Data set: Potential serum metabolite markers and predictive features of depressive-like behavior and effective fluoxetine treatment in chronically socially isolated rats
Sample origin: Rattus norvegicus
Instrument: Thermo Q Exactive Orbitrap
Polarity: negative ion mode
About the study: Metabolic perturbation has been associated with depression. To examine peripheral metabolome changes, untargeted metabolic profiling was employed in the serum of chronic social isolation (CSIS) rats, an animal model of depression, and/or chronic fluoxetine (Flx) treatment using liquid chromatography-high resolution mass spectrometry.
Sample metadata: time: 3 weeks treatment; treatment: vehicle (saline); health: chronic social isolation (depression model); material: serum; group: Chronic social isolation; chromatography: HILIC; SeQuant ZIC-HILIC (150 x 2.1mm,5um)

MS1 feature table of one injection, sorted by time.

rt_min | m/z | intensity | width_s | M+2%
8.33 | 866.556 | 2.6e4 | 13 | -
8.33 | 144.960 | 1.8e4 | 43 | -
8.38 | 522.284 | 3.6e5 | 20 | -
8.38 | 800.545 | 2.5e5 | 13 | -
8.38 | 244.109 | 2.2e5 | 10 | -
8.38 | 816.577 | 2.1e5 | 10 | -
8.38 | 89.288 | 2.0e5 | 10 | -
8.38 | 524.300 | 1.7e5 | 26 | -
8.38 | 792.534 | 7.6e4 | 20 | -
8.44 | 520.268 | 4.7e5 | 17 | -
8.44 | 344.135 | 4.2e5 | 10 | -
8.44 | 776.546 | 4.2e5 | 13 | -
8.44 | 71.014 | 3.7e5 | 13 | -
8.44 | 209.067 | 2.8e5 | 30 | -
8.44 | 788.546 | 2.4e5 | 13 | -
8.44 | 774.530 | 2.3e5 | 13 | -
8.44 | 310.002 | 1.9e5 | 13 | -
8.44 | 143.036 | 1.7e5 | 13 | -
8.44 | 846.587 | 1.2e5 | 17 | -
8.44 | 194.094 | 8.7e4 | 13 | -
8.44 | 89.002 | 8.3e4 | 33 | -
8.44 | 255.072 | 7.0e4 | 20 | -
8.44 | 494.253 | 6.0e4 | 17 | -
8.44 | 193.036 | 4.1e4 | 23 | -
8.44 | 496.268 | 3.6e4 | 23 | -
8.44 | 89.042 | 2.3e4 | 53 | -
8.44 | 76.012 | 1.2e4 | 23 | -
8.44 | 60.475 | 1.0e4 | 20 | -
8.49 | 119.036 | 4.1e5 | 47 | -
8.49 | 184.075 | 3.4e5 | 17 | -
8.49 | 750.530 | 2.8e5 | 10 | -
8.49 | 764.545 | 2.0e5 | 10 | -
8.49 | 790.598 | 1.8e5 | 13 | -
8.49 | 186.072 | 1.2e5 | 13 | -
8.49 | 842.556 | 1.1e5 | 17 | -
8.49 | 213.125 | 8.5e4 | 13 | -
8.49 | 137.026 | 7.6e4 | 103 | -
8.49 | 588.295 | 7.2e4 | 13 | -
8.49 | 844.570 | 6.1e4 | 13 | -
8.49 | 792.574 | 6.1e4 | 16 | -
